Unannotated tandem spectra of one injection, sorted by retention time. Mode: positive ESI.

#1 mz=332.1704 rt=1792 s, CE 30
88.1121,100; 104.0460,75; 171.0123,71; 222.9970,86

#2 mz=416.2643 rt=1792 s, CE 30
59.0603,36; 78.9286,31; 88.1122,100; 97.0648,32; 347.7255,35

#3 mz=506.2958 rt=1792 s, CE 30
88.1116,100; 97.0646,58; 123.0805,57; 207.1967,44; 343.0212,43; 356.7359,47

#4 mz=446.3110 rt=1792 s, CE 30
56.8019,34; 60.4293,42; 66.0948,38; 88.1121,100; 139.7789,35; 177.8435,33

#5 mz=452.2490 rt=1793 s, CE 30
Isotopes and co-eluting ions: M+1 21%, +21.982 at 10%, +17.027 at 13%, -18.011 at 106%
99.2597,100; 107.5290,83; 313.9403,83

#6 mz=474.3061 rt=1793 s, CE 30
88.1117,100; 97.1276,45; 131.1646,43; 295.0101,49; 401.1791,50

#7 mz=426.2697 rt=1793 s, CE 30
60.0161,73; 62.1206,85; 67.5405,67; 82.0274,87; 88.1117,100

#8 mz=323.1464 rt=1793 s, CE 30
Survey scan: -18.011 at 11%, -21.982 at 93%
72.3736,52; 76.3521,55; 80.2946,53; 159.4077,52; 178.0043,62; 323.1437,100

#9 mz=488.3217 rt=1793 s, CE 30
74.0964,40; 88.1119,100; 102.1273,50; 123.0805,40; 268.0798,42

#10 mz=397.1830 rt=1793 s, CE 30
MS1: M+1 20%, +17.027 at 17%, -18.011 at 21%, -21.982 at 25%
104.0104,100; 157.8293,95; 173.1311,100; 210.1888,97; 313.0760,99

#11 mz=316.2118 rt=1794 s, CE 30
81.1081,58; 96.9039,56; 111.0443,85; 238.8438,63; 316.2152,100

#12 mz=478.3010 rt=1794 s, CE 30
59.0605,61; 64.0079,55; 93.9059,53; 97.0647,100

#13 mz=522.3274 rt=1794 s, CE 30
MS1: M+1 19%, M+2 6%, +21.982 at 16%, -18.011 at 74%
85.9221,57; 88.1120,100; 97.0647,63; 99.0446,64; 432.0925,69

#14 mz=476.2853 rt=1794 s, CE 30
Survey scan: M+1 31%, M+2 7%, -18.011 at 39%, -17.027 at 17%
59.0604,70; 70.0743,53; 74.0965,60; 88.1117,100; 97.0647,57; 159.1854,54; 163.9307,54; 227.9823,59; 259.0130,60; 453.1938,53

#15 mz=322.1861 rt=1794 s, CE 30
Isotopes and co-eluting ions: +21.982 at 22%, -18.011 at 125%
72.7890,68; 111.0810,100; 128.7781,65

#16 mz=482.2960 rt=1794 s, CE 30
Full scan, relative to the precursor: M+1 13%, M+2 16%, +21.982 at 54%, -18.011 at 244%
60.1158,100; 63.4677,98; 99.0438,93; 120.8760,83; 136.7481,89; 199.8897,97

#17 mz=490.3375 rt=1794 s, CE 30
59.0603,65; 74.0964,57; 78.9467,50; 88.1116,100; 170.2065,48; 218.1873,49; 452.1322,44

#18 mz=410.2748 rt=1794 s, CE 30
79.2615,69; 109.7352,77; 123.0811,100; 144.8230,76; 202.2904,74; 341.8338,87

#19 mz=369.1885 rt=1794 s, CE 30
71.8214,92; 123.6538,91; 131.2551,96; 148.1698,91; 187.0514,100

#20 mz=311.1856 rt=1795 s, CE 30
71.9291,81; 81.0706,86; 97.0643,100; 236.8340,97

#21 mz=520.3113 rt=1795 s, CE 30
83.8873,66; 88.1117,100; 97.0649,81; 236.9199,86; 326.7484,77; 448.3482,69; 514.9537,81

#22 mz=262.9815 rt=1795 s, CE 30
55.8705,19; 63.1830,21; 64.6408,19; 100.5091,20; 104.9920,100; 133.0246,25; 133.0369,22

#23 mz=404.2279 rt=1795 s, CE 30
55.0539,32; 68.0495,29; 74.0961,28; 84.0711,31; 88.1121,100; 97.0648,30; 99.0436,39; 295.2739,33

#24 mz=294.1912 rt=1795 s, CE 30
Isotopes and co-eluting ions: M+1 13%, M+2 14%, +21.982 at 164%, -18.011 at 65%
50.5785,100; 65.6833,83; 168.7297,77; 229.8237,95

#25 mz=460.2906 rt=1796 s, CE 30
88.1120,100; 119.0850,40; 214.4742,32; 230.3684,35; 302.8634,35

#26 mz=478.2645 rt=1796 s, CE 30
88.1119,100; 99.0439,88; 169.0856,95; 439.2817,95

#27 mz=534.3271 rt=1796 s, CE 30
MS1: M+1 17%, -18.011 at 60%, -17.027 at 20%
59.0601,100; 88.1126,46; 301.7781,52; 330.2552,46

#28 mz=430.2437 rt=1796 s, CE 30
88.1119,100; 96.9943,33; 102.1276,25; 209.1213,31; 391.9012,30

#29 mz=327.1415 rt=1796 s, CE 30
51.6586,75; 64.7694,87; 67.4286,78; 88.2914,78; 103.3965,100

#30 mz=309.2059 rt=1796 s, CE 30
55.0605,69; 58.9401,63; 123.0804,100; 166.8065,57; 217.0620,61; 238.1712,51; 298.0589,64

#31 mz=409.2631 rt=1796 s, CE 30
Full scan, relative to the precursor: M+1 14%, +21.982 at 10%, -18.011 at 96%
77.4270,100; 227.3433,94; 375.5914,89; 402.0596,95

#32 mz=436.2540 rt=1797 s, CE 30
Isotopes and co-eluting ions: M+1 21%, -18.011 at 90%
74.0962,74; 99.0449,70; 113.0595,100; 118.8905,62

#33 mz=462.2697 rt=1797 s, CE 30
59.0605,43; 88.1119,100; 88.9174,40; 102.1277,67; 113.0604,37; 150.9617,37; 454.5351,39

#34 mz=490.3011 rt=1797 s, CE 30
59.0602,100; 87.0021,51; 88.0768,51; 88.1119,99; 99.0432,55; 113.0598,54; 170.9389,47; 248.8188,48; 446.8054,63

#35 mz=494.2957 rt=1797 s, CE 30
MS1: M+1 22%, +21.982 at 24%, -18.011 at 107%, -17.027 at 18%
53.4699,85; 67.0757,72; 73.4247,85; 89.5452,91; 119.2160,94; 185.4411,87; 198.9471,96; 257.3803,100; 429.4040,93

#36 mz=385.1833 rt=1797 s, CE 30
88.1120,100; 109.0644,62; 171.8586,54; 183.0608,66; 228.2007,65

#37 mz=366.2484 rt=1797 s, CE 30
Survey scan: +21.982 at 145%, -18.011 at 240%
54.1059,84; 69.6715,85; 99.4581,81; 118.0021,73; 127.4040,84; 188.6286,78; 196.7666,78; 349.5974,100

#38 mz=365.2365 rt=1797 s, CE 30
61.7758,100; 75.1142,95; 125.3218,91; 127.0796,89; 152.6669,91; 234.6814,92; 332.0785,83; 333.3533,89

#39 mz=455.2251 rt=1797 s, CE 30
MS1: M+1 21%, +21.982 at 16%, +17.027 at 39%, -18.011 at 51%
59.0604,100; 61.2804,73; 64.7871,79; 65.6035,75; 136.0584,76; 154.5640,86; 188.3435,84

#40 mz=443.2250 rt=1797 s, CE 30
51.6025,63; 59.0605,100; 77.3386,61; 106.1146,61; 121.9342,59; 134.2490,62; 206.6634,59

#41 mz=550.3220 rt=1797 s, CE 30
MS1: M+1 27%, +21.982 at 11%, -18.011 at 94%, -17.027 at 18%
74.0967,90; 88.1121,100; 116.1097,72; 198.2034,84; 318.1161,81

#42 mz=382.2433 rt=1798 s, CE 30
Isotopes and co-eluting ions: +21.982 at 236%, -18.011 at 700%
52.5168,83; 53.9418,81; 56.3215,77; 85.9550,78; 100.3864,100; 207.4292,84; 326.3927,80

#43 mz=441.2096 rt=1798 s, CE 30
51.6836,79; 59.0604,84; 60.6335,100; 67.2389,78; 94.1936,78; 121.5584,82; 158.0013,79; 173.9904,80; 341.5386,86

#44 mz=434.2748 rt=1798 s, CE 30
59.0605,35; 68.9589,36; 74.0961,87; 88.1120,100; 123.0802,36; 155.0704,42; 260.0618,41; 345.7968,34

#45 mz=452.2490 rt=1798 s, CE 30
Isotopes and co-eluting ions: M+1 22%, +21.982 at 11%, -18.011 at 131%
115.0747,80; 127.0758,100; 246.7576,72; 280.0516,63; 369.2669,73; 394.3355,82

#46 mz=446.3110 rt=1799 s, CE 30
88.1120,100; 97.0652,36; 102.1274,28; 110.8666,24

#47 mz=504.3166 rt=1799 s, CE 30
88.1122,100; 97.0648,35; 102.1274,37; 182.9329,37; 399.7163,37

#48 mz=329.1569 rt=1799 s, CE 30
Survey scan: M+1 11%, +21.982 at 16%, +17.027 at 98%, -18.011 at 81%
55.3354,65; 56.9331,60; 80.1900,64; 147.3899,70; 255.1212,89; 329.1556,100

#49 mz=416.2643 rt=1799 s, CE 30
88.1119,100; 226.8748,41; 263.8627,50; 265.0803,44; 369.9066,43

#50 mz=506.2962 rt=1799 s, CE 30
59.0605,43; 84.8925,40; 88.1120,100; 97.0646,71; 99.0439,57; 115.0753,47; 371.7013,45; 392.0344,43

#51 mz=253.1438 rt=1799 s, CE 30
56.8261,98; 60.3394,91; 76.0510,86; 80.7829,92; 87.7640,100; 126.9485,91; 128.3126,86; 137.0641,85; 180.6735,94

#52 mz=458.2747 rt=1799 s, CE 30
88.1122,100; 221.4915,53; 375.8677,62

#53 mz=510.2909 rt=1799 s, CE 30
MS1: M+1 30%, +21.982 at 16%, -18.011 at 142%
63.0403,95; 64.9502,89; 86.9783,100; 141.0571,93; 168.9059,96; 207.0906,97; 245.8066,95; 314.8712,96; 334.8000,95; 399.7545,94

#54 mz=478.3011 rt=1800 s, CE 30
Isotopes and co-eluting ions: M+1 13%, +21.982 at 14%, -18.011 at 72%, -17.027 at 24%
59.0603,65; 88.1119,75; 97.0647,100; 99.0440,72; 109.1017,63; 121.1004,60; 139.1786,61; 286.1390,57; 341.3197,58; 429.8455,67

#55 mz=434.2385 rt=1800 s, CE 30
74.0965,80; 88.1119,100; 97.0646,49; 99.0449,49; 244.8345,35; 305.0609,40; 409.4986,38

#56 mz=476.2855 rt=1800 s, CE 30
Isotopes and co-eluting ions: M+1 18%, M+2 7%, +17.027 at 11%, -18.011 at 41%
74.0965,100; 88.1120,91; 99.0439,92; 123.0802,78

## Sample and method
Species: Caenorhabditis elegans
Acquired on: Thermo Orbitrap ID-X Tribrid
Genotype: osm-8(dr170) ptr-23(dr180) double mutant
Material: whole worms (day 1 adults)
Medium: NGM plates with OP50, 51 mM NaCl
Method: positive mode lipidomics, C18
Time: day 1 adult
Run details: sample source: C.Elegans tissue
Dataset: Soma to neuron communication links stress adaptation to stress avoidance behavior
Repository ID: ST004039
